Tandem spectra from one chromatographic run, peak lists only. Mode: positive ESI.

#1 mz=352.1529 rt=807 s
[142.9387,90];
[218.1263,15];
[311.1265,100];
[352.1483,5]

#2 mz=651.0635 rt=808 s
[90.9772,22];
[142.9386,17];
[158.9643,8];
[217.7979,12];
[226.9506,4];
[311.0854,5];
[311.1265,100];
[352.1498,4];
[379.1133,22];
[447.0988,5]

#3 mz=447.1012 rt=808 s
[90.9771,10];
[142.9387,39];
[311.1264,100];
[352.1533,4]

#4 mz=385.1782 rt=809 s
[59.2608,5];
[74.0972,10];
[78.5181,5];
[117.5777,5];
[142.7330,6];
[151.7106,6];
[284.4677,6];
[385.1795,100]

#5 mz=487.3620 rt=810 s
[62.9822,4];
[74.0969,15];
[101.8947,4];
[129.9870,8];
[142.9382,8];
[258.2765,4];
[303.3266,10];
[311.1250,7];
[312.1302,19];
[487.3613,100]

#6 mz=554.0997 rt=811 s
[62.9824,6];
[68.0660,4];
[74.0970,8];
[90.9770,5];
[129.9877,16];
[142.9387,19];
[311.1262,100];
[379.1144,6];
[418.1227,10];
[525.3798,4]

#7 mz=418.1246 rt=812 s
[62.9825,15];
[129.9878,21];
[142.9387,56];
[218.1597,22];
[303.3332,6];
[311.1264,100];
[357.8013,4];
[361.9671,4]

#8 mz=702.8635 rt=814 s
[74.0968,6];
[90.9772,70];
[158.9641,59];
[226.9517,100];
[303.3191,6];
[362.9246,6]

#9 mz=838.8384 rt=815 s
[90.9772,44];
[158.9643,44];
[226.9516,100];
[294.9381,5];
[303.3290,7];
[362.9252,16];
[430.9153,4]

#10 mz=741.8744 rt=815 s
[62.0744,5];
[62.9823,7];
[74.0973,7];
[80.9724,5];
[90.9770,66];
[129.9876,100];
[158.9641,45];
[179.1080,5];
[197.9753,23];
[226.9513,76];
[265.9625,98]

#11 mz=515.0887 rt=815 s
[90.9772,17];
[107.9720,5];
[142.9388,33];
[303.3199,6];
[311.1264,100];
[338.3814,5];
[351.1061,5];
[379.1166,13]

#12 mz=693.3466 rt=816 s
[74.0970,5];
[77.0367,5];
[429.3320,3];
[442.3527,3];
[460.5117,3];
[531.6788,3];
[573.3992,21];
[693.3467,100]

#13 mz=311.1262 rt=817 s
[142.9387,100];
[216.7600,13];
[311.1264,46]

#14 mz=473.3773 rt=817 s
[57.0707,8];
[74.0970,100];
[303.3253,9]

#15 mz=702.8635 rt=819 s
[90.9772,66];
[158.9642,59];
[226.9516,100];
[362.9265,5]

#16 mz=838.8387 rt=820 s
[74.0970,6];
[90.9771,45];
[158.9642,46];
[217.1723,15];
[226.9516,100];
[294.9405,5];
[303.3296,5];
[362.9255,19];
[430.9121,4]

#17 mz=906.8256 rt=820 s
[90.9772,42];
[158.9644,49];
[226.9515,100];
[294.9388,5];
[362.9249,21];
[430.9118,11]

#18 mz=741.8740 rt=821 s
[62.9823,14];
[90.9771,68];
[129.9876,100];
[134.0883,4];
[158.9643,55];
[197.9744,23];
[226.9515,65];
[265.9312,6];
[265.9622,97]

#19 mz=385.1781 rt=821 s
[116.8832,4];
[303.3395,6];
[372.8432,4];
[385.1782,100]

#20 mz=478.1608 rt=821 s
[62.9825,6];
[74.0971,10];
[144.1643,4];
[303.3406,6];
[342.1191,14];
[371.1625,100]

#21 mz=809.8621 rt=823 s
[62.9824,12];
[74.0968,6];
[90.9771,69];
[117.9859,7];
[129.9877,84];
[134.9287,6];
[158.9641,54];
[177.8934,6];
[197.9745,24];
[213.0264,6];
[226.9518,84];
[265.9623,100];
[294.9379,7];
[302.3151,6]

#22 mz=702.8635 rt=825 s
[90.9772,71];
[158.9641,59];
[226.9516,100];
[303.3255,4];
[362.9261,6]

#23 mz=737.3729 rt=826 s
[74.0969,12];
[75.1003,2];
[81.9281,5];
[133.8573,2];
[213.7489,2];
[222.0862,2];
[274.7586,3];
[329.3822,2];
[331.6531,2];
[363.0648,2];
[617.4255,23];
[737.3721,100]

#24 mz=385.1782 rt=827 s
[80.0068,3];
[177.8577,4];
[202.9598,3];
[205.7664,4];
[303.3232,11];
[382.9983,5];
[385.1789,100]

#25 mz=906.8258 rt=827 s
[74.0970,4];
[90.9772,34];
[158.9642,38];
[226.9516,100];
[294.9388,6];
[303.3174,9];
[362.9256,21]

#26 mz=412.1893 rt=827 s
[62.9824,4];
[129.9875,7];
[217.8268,15];
[344.1341,11];
[371.1628,100];
[371.2164,5];
[412.1885,5]

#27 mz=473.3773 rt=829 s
[74.0971,100];
[218.9771,14]

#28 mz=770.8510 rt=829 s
[90.9772,58];
[158.9642,55];
[226.9516,100];
[362.9284,11];
[371.1631,8]

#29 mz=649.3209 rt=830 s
[390.1160,3];
[485.3309,2];
[529.3725,25];
[649.3228,100]

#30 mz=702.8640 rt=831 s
[90.9772,70];
[158.9642,64];
[226.9516,100];
[303.3287,6];
[355.1526,4];
[362.9256,6]

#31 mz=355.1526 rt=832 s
[142.9387,56];
[220.1454,4];
[355.1532,100]

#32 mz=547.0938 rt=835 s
[90.9771,4];
[343.1314,100];
[371.1621,8];
[372.1656,26];
[384.1579,5];
[411.1172,7]

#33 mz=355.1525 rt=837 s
[51.9408,10];
[90.9771,76];
[142.9387,15];
[204.8898,7];
[214.8734,10];
[218.8683,74];
[220.8833,7];
[230.8684,6];
[236.8790,6];
[241.8843,6];
[248.8792,5];
[253.8825,4];
[258.8634,28];
[276.8738,31];
[290.8908,10];
[303.3186,6];
[308.9001,100];
[326.9110,17];
[331.9171,9];
[355.1499,20]

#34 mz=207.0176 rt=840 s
[115.9643,100];
[116.9722,8];
[133.9747,34];
[156.9908,8];
[184.0016,12]

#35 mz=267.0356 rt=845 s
[52.0657,10];
[73.0475,100];
[91.0581,75];
[227.0238,16];
[229.0016,38];
[252.9839,20];
[265.0200,13];
[267.0323,24]

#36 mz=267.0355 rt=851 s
[73.0475,100];
[75.0273,4];
[91.0579,97];
[225.0426,6];
[227.0225,10];
[229.0016,44];
[240.9476,5];
[247.0130,6];
[251.0041,11];
[252.9838,26];
[265.0194,19];
[267.0358,22]

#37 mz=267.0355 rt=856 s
[73.0474,100];
[91.0579,89];
[211.0275,6];
[225.0428,6];
[227.0226,9];
[229.0016,39];
[247.0123,6];
[248.9880,6];
[251.0047,9];
[252.9839,26];
[265.0192,23];
[267.0352,23]

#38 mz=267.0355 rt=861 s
[73.0475,100];
[91.0579,90];
[211.0281,7];
[225.0439,7];
[227.0236,11];
[229.0018,33];
[247.0125,5];
[248.9894,5];
[251.0042,8];
[252.9834,27];
[265.0204,23];
[267.0354,22]

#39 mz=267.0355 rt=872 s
[73.0475,100];
[91.0579,95];
[211.0276,7];
[225.0437,7];
[227.0223,10];
[229.0019,37];
[247.0138,6];
[251.0047,9];
[252.9834,31];
[265.0198,26];
[267.0349,25]

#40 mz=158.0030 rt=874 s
[78.9976,15];
[97.0080,30];
[106.9923,37];
[125.0027,100];
[148.0188,5]

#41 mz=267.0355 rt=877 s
[73.0475,100];
[91.0579,94];
[133.8922,9];
[203.8817,11];
[223.1387,17];
[227.0221,11];
[229.0022,34];
[252.9831,29];
[261.8863,9];
[265.0185,16];
[267.0347,24]

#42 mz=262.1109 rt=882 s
[73.0474,55];
[91.0578,49];
[221.0847,12];
[239.0952,100]

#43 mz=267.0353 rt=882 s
[73.0474,100];
[91.0578,96];
[211.0271,8];
[225.0432,6];
[227.0222,11];
[229.0014,39];
[240.9478,4];
[247.0126,6];
[251.0039,7];
[252.9836,29];
[265.0195,22];
[267.0354,23]

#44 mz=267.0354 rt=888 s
[73.0475,100];
[91.0579,94];
[211.0275,4];
[225.0425,6];
[227.0224,10];
[229.0015,37];
[247.0128,6];
[248.9896,5];
[251.0043,7];
[252.9834,26];
[265.0196,22];
[267.0350,24]

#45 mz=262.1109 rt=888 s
[73.0474,51];
[91.0579,51];
[219.9124,5];
[219.9359,7];
[221.0846,12];
[239.0951,100]

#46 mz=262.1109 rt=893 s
[73.0474,46];
[91.0578,54];
[219.9123,6];
[219.9344,9];
[221.0842,10];
[239.0951,100]

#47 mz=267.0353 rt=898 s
[73.0474,100];
[91.0578,86];
[211.0271,5];
[225.0424,7];
[227.0223,11];
[229.0014,32];
[247.0116,5];
[248.9886,4];
[251.0042,8];
[252.9833,25];
[265.0196,20];
[267.0348,21]

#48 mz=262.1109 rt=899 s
[73.0474,46];
[91.0579,51];
[219.9298,9];
[221.0846,13];
[239.0947,100]

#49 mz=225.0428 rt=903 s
[73.0473,2];
[75.0445,3];
[106.8995,2];
[209.0308,3];
[211.0090,3];
[225.0426,100]

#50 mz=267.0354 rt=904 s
[73.0474,100];
[91.0578,86];
[211.0280,5];
[225.0428,5];
[227.0222,11];
[229.0016,38];
[247.0114,4];
[248.9892,4];
[251.0039,8];
[252.9834,27];
[265.0196,23];
[267.0351,20]

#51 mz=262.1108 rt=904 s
[73.0474,45];
[91.0578,55];
[219.9149,7];
[221.0837,9];
[239.0950,100]

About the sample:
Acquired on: Q Exactive HF
Study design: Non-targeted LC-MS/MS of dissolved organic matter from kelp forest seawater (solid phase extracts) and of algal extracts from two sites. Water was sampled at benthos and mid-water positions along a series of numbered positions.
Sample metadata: run type: blank
Title: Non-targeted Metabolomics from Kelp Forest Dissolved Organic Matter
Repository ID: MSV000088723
